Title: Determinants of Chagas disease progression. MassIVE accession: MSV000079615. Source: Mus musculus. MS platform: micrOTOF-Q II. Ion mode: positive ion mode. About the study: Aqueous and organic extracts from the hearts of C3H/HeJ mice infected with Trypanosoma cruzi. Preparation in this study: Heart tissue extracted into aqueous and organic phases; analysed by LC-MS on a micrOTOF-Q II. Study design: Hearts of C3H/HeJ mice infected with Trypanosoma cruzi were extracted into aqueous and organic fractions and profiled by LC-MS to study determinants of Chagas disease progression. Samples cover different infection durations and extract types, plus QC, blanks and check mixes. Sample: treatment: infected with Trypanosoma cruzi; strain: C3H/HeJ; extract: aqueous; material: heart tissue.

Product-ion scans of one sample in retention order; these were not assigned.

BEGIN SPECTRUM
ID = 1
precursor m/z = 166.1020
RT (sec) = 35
# Mass	I(rel)
91.070	71
93.086	24
103.070	774
104.074	65
120.096	1000
121.099	100
END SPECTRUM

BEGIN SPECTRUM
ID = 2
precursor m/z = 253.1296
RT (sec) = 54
# Mass	I(rel)
98.071	70
103.069	196
120.096	1000
121.098	139
131.059	154
132.072	39
162.057	50
166.090	51
195.125	74
220.065	50
END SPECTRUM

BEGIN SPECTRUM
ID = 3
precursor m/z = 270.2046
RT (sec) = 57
# Mass	I(rel)
98.075	163
102.107	58
110.074	105
113.127	55
121.108	41
136.071	43
137.060	214
138.141	74
141.113	68
183.159	439
184.161	52
211.156	1000
212.157	160
253.169	118
254.171	37
270.207	114
END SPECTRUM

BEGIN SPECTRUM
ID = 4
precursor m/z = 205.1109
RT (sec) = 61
# Mass	I(rel)
91.070	52
115.069	144
116.072	25
117.075	134
118.080	1000
119.084	59
130.080	127
132.095	310
133.099	30
142.079	205
143.086	429
144.094	302
145.094	37
146.075	417
147.077	24
155.073	23
159.105	67
160.088	26
170.073	140
188.079	30
END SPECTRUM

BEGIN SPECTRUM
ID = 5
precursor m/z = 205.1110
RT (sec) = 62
# Mass	I(rel)
91.070	40
115.069	138
117.078	86
118.081	1000
119.082	55
128.064	20
130.079	99
131.082	24
132.095	167
142.078	141
143.085	324
144.093	279
145.095	35
146.073	436
147.078	64
155.073	41
159.104	63
170.072	97
188.082	34
END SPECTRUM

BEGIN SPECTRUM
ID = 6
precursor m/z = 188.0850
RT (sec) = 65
# Mass	I(rel)
91.071	175
115.070	200
116.071	92
117.075	246
118.080	1000
119.084	68
128.062	42
142.081	209
143.086	499
144.090	160
145.094	65
146.077	106
END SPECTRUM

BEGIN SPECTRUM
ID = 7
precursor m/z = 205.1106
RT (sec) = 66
# Mass	I(rel)
91.070	97
115.071	236
116.075	43
117.076	165
118.081	1000
119.084	70
130.080	77
131.080	30
132.094	215
133.099	39
142.078	155
143.086	410
144.093	267
145.099	69
146.073	561
147.076	89
155.070	50
159.106	73
160.088	44
170.070	94
188.086	64
END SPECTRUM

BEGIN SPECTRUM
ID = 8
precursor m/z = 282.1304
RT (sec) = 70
# Mass	I(rel)
93.087	30
103.074	62
107.064	22
110.087	103
120.096	1000
121.098	92
129.118	48
130.075	42
136.074	114
148.074	55
166.099	62
176.069	38
195.108	24
207.999	50
232.875	26
242.873	23
249.881	55
268.892	24
END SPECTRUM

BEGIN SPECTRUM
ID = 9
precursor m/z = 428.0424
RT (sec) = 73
# Mass	I(rel)
97.042	80
110.088	61
111.107	53
113.086	57
115.070	67
127.102	89
129.117	200
136.076	1000
140.086	70
143.094	107
155.093	102
159.093	62
167.105	67
171.088	59
173.112	62
228.140	74
231.134	70
232.095	58
250.107	70
252.125	76
253.170	66
255.152	92
279.163	125
289.149	74
299.152	53
312.185	55
324.691	52
326.670	59
337.186	55
348.068	183
349.174	85
352.172	55
383.222	54
406.187	59
426.258	79
END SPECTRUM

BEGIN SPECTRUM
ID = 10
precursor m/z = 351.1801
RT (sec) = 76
# Mass	I(rel)
110.086	88
112.100	47
117.077	60
120.094	1000
121.090	44
127.104	83
129.110	212
131.063	98
133.068	60
136.077	142
139.107	60
149.116	60
166.098	409
177.113	94
192.110	47
223.115	404
249.124	42
251.162	116
253.111	47
262.118	64
269.136	44
280.139	98
290.147	44
299.156	46
302.059	65
310.160	77
311.172	44
312.199	44
326.140	73
329.137	46
332.172	64
340.203	65
343.672	60
END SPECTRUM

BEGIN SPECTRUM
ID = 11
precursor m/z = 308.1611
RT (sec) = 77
# Mass	I(rel)
91.070	112
95.077	104
110.087	154
112.104	131
115.107	222
116.088	195
117.066	79
119.064	191
120.095	268
123.058	208
127.100	193
129.117	257
136.089	1000
137.091	83
143.092	120
155.095	114
165.065	124
167.109	85
180.090	106
185.114	89
197.112	264
198.118	85
209.112	110
214.145	235
232.157	133
243.162	191
254.128	85
265.163	83
271.161	384
275.167	164
276.160	95
285.159	110
289.172	77
299.222	112
301.178	108
302.176	93
END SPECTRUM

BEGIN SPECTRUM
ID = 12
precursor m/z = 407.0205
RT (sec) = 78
# Mass	I(rel)
110.087	324
112.100	224
129.117	1000
155.099	165
167.108	225
171.091	172
186.133	193
195.102	233
197.114	195
226.133	272
231.107	291
240.140	173
242.151	167
247.119	154
266.131	333
268.149	190
283.152	161
295.196	190
325.168	172
326.166	168
385.235	442
390.714	159
394.216	162
END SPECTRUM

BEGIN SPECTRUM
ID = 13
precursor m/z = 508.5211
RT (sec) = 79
# Mass	I(rel)
110.090	393
127.100	176
129.116	1000
155.096	170
171.091	135
186.137	278
195.101	175
231.110	517
283.178	146
301.154	156
398.204	150
401.179	159
439.229	337
439.734	208
453.240	177
453.721	153
454.237	173
474.756	149
481.252	172
481.656	189
481.853	201
488.751	204
END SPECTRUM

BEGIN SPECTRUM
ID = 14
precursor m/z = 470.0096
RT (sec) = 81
# Mass	I(rel)
101.090	138
110.088	346
127.101	329
129.117	1000
141.112	143
143.095	381
155.094	303
166.100	120
169.109	218
171.090	542
197.121	127
226.132	681
262.148	281
266.152	115
283.154	139
299.179	654
300.175	155
311.189	316
319.175	208
357.190	119
368.230	194
385.704	264
386.214	146
387.226	131
396.196	458
410.201	114
414.230	186
432.211	978
437.228	135
444.062	117
444.228	127
461.251	138
467.253	119
END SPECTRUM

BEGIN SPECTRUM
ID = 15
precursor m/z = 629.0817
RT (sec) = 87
# Mass	I(rel)
110.082	304
129.115	1000
143.094	396
155.095	302
171.087	680
226.131	644
286.146	376
297.164	294
363.683	808
412.212	680
412.715	524
447.725	594
448.232	388
497.591	680
497.922	808
501.239	724
565.279	286
577.303	294
592.292	282
595.947	284
596.308	306
596.981	376
597.291	296
612.301	394
617.304	280
624.304	306
624.560	318
625.320	370
627.315	560
END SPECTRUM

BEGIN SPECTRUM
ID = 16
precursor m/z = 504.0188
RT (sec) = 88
# Mass	I(rel)
110.086	141
127.102	304
129.114	1000
169.111	139
171.086	218
186.137	206
208.117	145
226.133	216
227.112	141
268.137	241
285.165	145
300.144	153
325.181	212
326.171	163
356.207	153
396.204	155
398.205	374
409.222	157
453.723	167
456.269	145
457.227	171
471.274	241
473.239	141
475.274	147
502.274	212
END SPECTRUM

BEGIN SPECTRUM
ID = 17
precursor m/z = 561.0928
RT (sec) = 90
# Mass	I(rel)
127.100	377
129.117	1000
143.103	283
155.095	363
159.093	275
171.088	684
226.130	353
268.139	252
300.127	454
345.194	263
428.211	263
440.229	296
443.196	338
451.222	604
451.726	295
460.218	879
461.232	280
526.860	416
527.253	242
527.463	374
END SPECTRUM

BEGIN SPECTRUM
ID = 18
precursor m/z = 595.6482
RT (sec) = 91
# Mass	I(rel)
127.102	301
129.114	1000
141.112	221
143.093	604
155.096	310
171.088	806
242.123	255
299.171	207
300.134	223
301.190	333
311.174	302
329.189	184
427.209	191
429.211	189
459.237	601
459.733	294
491.225	347
526.265	218
545.300	205
580.829	191
590.799	237
593.312	229
593.654	263
END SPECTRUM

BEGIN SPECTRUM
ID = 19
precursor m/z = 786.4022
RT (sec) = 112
# Mass	I(rel)
112.105	166
115.103	219
120.098	391
127.101	552
129.116	532
143.096	690
152.095	182
155.096	564
171.090	1000
185.106	222
197.112	315
214.129	199
224.110	216
226.135	307
237.135	201
242.124	411
252.133	179
254.152	162
258.116	207
268.139	556
269.142	166
283.170	211
285.163	279
294.170	171
300.136	216
326.163	182
339.174	265
340.201	211
353.211	164
356.178	166
422.209	226
439.230	237
454.212	166
542.265	164
557.280	184
571.283	167
END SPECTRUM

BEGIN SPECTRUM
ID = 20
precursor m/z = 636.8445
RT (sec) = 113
# Mass	I(rel)
120.164	582
155.185	376
171.185	234
197.229	260
214.258	215
226.288	484
233.275	173
256.276	179
283.336	232
285.293	155
286.278	168
312.356	136
335.375	1000
335.882	280
396.448	698
397.454	239
408.941	138
453.502	322
463.995	142
499.564	357
578.655	313
583.647	140
END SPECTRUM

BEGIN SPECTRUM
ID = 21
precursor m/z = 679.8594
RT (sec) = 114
# Mass	I(rel)
120.163	416
127.172	241
143.176	280
155.182	264
171.182	266
197.228	349
198.246	145
214.264	248
226.283	230
240.270	181
242.263	137
268.286	178
275.817	144
285.290	169
312.362	130
326.348	145
368.408	162
396.451	378
412.447	215
412.942	132
421.450	1000
421.947	775
422.444	232
453.508	227
520.554	205
557.946	132
635.705	202
637.702	307
656.922	176
671.712	187
END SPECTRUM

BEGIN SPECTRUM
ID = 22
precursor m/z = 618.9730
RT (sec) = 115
# Mass	I(rel)
102.130	496
130.136	454
213.224	385
216.265	378
217.217	412
226.260	1000
227.264	324
240.277	626
244.275	534
257.228	317
313.363	305
340.375	286
373.387	340
386.424	477
424.457	351
471.507	340
514.553	298
540.315	431
543.581	412
544.513	332
569.117	313
585.591	794
588.651	298
613.165	332
613.631	397
END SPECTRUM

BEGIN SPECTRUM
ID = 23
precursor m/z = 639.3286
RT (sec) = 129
# Mass	I(rel)
120.097	772
129.111	293
143.094	337
155.092	962
171.092	516
211.182	522
212.125	484
281.128	304
302.153	288
325.145	337
336.171	418
353.227	266
356.196	304
371.205	386
410.243	1000
411.228	375
412.230	413
438.227	321
493.583	647
493.906	359
497.255	342
515.227	266
522.259	315
522.739	288
544.283	272
549.771	408
550.258	522
551.287	310
576.784	277
599.279	332
602.290	348
606.653	288
609.303	288
619.331	283
622.322	353
626.352	293
END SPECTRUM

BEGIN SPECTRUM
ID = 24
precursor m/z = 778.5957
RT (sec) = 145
# Mass	I(rel)
110.086	186
120.095	737
127.100	506
129.115	566
141.111	266
143.097	445
145.109	199
155.092	647
156.098	179
167.091	230
171.089	1000
185.104	245
197.110	179
208.116	266
211.126	200
226.129	484
230.124	200
240.129	164
242.127	397
243.146	174
266.125	263
268.142	358
270.145	266
283.146	228
284.156	166
285.156	197
295.155	268
300.132	263
325.162	214
339.166	197
340.168	174
353.214	179
368.195	169
396.190	166
397.203	208
568.298	181
END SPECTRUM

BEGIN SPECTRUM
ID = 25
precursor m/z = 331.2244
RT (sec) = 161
# Mass	I(rel)
271.165	286
329.203	1000
END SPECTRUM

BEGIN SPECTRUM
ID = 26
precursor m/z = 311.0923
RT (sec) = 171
# Mass	I(rel)
92.067	400
93.075	35
99.072	69
108.060	1000
109.063	103
110.075	22
124.062	32
125.072	39
127.063	83
131.076	22
141.066	90
154.075	288
155.082	135
156.025	281
156.089	958
157.093	70
173.072	136
174.073	40
218.037	81
219.035	22
230.087	196
245.114	213
246.116	57
247.138	21
292.934	23
END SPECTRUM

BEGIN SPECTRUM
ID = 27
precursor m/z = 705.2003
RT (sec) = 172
# Mass	I(rel)
101.087	137
104.068	241
110.088	312
115.099	172
120.094	234
129.115	1000
136.090	295
141.114	128
145.083	137
205.105	119
209.098	121
214.138	135
215.150	234
223.163	121
240.139	167
251.154	277
252.165	165
260.114	365
300.124	129
301.132	128
304.122	254
352.238	159
373.190	289
374.194	138
383.175	160
384.263	136
385.266	171
453.803	138
476.274	119
584.332	128
604.886	199
630.323	200
639.417	198
660.899	128
668.914	217
669.408	149
END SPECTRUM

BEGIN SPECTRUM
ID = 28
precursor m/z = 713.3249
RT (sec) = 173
# Mass	I(rel)
104.066	273
129.116	551
136.090	199
155.097	118
226.135	178
231.122	151
233.170	160
240.108	194
302.155	121
311.087	1000
312.095	199
327.174	125
355.699	113
374.129	114
523.289	127
536.544	114
562.671	114
578.286	155
586.825	132
617.198	118
632.076	134
642.337	125
664.195	113
668.892	114
694.374	174
696.569	121
706.257	111
707.045	136
710.665	164
END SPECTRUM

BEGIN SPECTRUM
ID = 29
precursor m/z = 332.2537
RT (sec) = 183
# Mass	I(rel)
85.044	41
103.053	20
107.101	28
129.088	28
136.131	12
144.114	110
145.062	24
204.132	23
255.167	136
256.160	24
273.179	51
275.184	16
276.236	19
332.249	1000
END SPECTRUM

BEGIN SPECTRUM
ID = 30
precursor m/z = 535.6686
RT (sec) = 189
# Mass	I(rel)
87.058	56
89.076	172
90.078	37
102.084	1000
111.087	279
113.071	84
117.103	62
120.094	58
124.094	311
131.079	55
133.100	941
134.104	69
135.113	50
174.078	37
175.104	44
177.122	293
232.137	52
239.153	52
259.103	39
283.182	65
292.214	37
320.177	42
324.186	39
327.206	49
336.162	38
349.193	50
353.203	44
419.243	50
516.621	46
END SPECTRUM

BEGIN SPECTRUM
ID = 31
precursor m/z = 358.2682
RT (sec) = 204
# Mass	I(rel)
95.099	492
109.112	84
119.100	127
144.116	1000
197.155	84
281.186	133
299.195	121
END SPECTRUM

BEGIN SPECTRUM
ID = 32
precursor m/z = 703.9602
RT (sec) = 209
# Mass	I(rel)
91.073	177
102.066	181
110.086	853
120.096	1000
129.115	982
130.081	195
136.085	497
137.091	188
141.113	184
155.095	226
159.105	186
195.100	218
197.142	272
198.130	191
201.133	295
212.116	240
213.104	232
217.136	291
226.128	153
231.130	296
235.128	170
244.133	237
252.121	174
259.110	156
261.138	156
272.135	211
278.119	174
295.147	151
298.173	189
344.149	275
355.169	189
367.230	161
443.256	182
481.223	154
489.248	172
528.282	154
END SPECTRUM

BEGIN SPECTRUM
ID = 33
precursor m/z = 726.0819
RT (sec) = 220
# Mass	I(rel)
91.070	93
104.066	137
110.088	276
115.100	119
120.095	487
129.115	1000
130.076	150
136.088	263
139.108	94
141.118	190
159.099	124
169.113	112
173.139	105
187.152	93
191.123	91
197.136	147
201.131	192
212.117	112
213.101	100
215.148	121
217.114	137
223.159	124
229.128	90
242.190	122
243.156	157
250.128	94
254.150	119
266.155	133
284.149	118
297.197	107
325.210	123
327.208	117
330.172	107
402.218	91
539.310	110
660.330	91
END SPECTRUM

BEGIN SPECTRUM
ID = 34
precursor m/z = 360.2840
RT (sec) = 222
# Mass	I(rel)
85.048	26
103.056	49
129.094	77
144.115	83
145.063	28
163.168	35
283.193	106
301.209	61
360.279	1000
END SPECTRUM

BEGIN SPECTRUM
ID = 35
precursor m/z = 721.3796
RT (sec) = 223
# Mass	I(rel)
101.089	117
102.077	104
103.069	132
110.087	391
120.096	716
129.117	1000
130.078	109
132.095	121
136.088	288
139.101	107
159.107	249
173.134	220
183.128	98
186.134	146
195.105	112
197.136	108
201.132	188
208.107	121
215.150	120
217.141	112
223.161	99
226.134	150
240.143	109
241.147	127
243.138	125
272.123	103
279.148	97
280.164	119
293.120	108
300.162	134
325.194	136
357.180	129
359.161	152
401.186	97
448.199	104
500.243	107
END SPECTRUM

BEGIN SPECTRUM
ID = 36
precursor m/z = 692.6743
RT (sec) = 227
# Mass	I(rel)
91.070	179
103.068	277
110.086	599
120.095	800
129.115	1000
130.081	202
132.093	197
136.089	493
141.111	170
152.151	145
159.106	289
168.113	184
171.094	190
183.152	158
197.130	144
201.136	294
213.112	154
215.114	168
226.131	223
227.132	204
240.148	239
242.140	204
251.162	183
257.161	154
267.118	147
268.182	161
277.150	154
288.091	172
326.179	161
327.166	145
360.168	190
430.216	184
440.245	186
482.259	154
530.292	152
684.352	167
END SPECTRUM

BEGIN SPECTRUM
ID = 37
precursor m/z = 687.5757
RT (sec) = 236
# Mass	I(rel)
91.069	165
110.088	1000
113.088	173
119.065	154
120.096	739
129.115	927
130.074	315
132.094	467
136.091	651
152.162	156
157.144	154
159.104	563
169.123	186
170.070	199
176.128	242
199.108	156
201.130	208
207.120	240
217.137	171
225.136	158
226.123	257
227.079	242
231.132	450
235.119	158
240.140	246
243.148	227
245.122	225
249.152	169
252.185	188
277.139	156
323.161	154
328.168	161
368.173	167
392.188	208
608.596	167
677.930	158
END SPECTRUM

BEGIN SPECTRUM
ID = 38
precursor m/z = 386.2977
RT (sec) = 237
# Mass	I(rel)
95.105	55
109.114	79
119.100	59
129.095	74
144.114	145
207.191	67
386.294	1000
END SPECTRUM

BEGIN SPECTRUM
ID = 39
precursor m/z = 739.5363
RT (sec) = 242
# Mass	I(rel)
101.085	166
102.068	170
103.073	114
104.068	119
110.087	337
120.095	970
129.115	1000
132.099	198
136.087	563
144.092	115
155.096	154
159.103	285
169.080	119
184.087	164
187.153	140
195.092	213
197.136	138
202.109	128
215.144	173
225.110	170
230.158	112
231.127	129
246.097	122
249.147	138
267.122	117
285.152	131
300.173	119
323.184	129
339.203	175
431.219	122
442.279	142
502.235	114
532.281	124
553.304	128
602.304	133
723.385	147
END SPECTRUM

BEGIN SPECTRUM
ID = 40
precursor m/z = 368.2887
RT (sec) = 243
# Mass	I(rel)
85.039	54
91.068	88
95.102	128
105.084	77
107.104	49
109.115	139
133.116	70
137.105	54
144.115	163
165.131	85
225.129	43
239.143	65
241.152	134
242.147	60
253.158	41
368.284	1000
END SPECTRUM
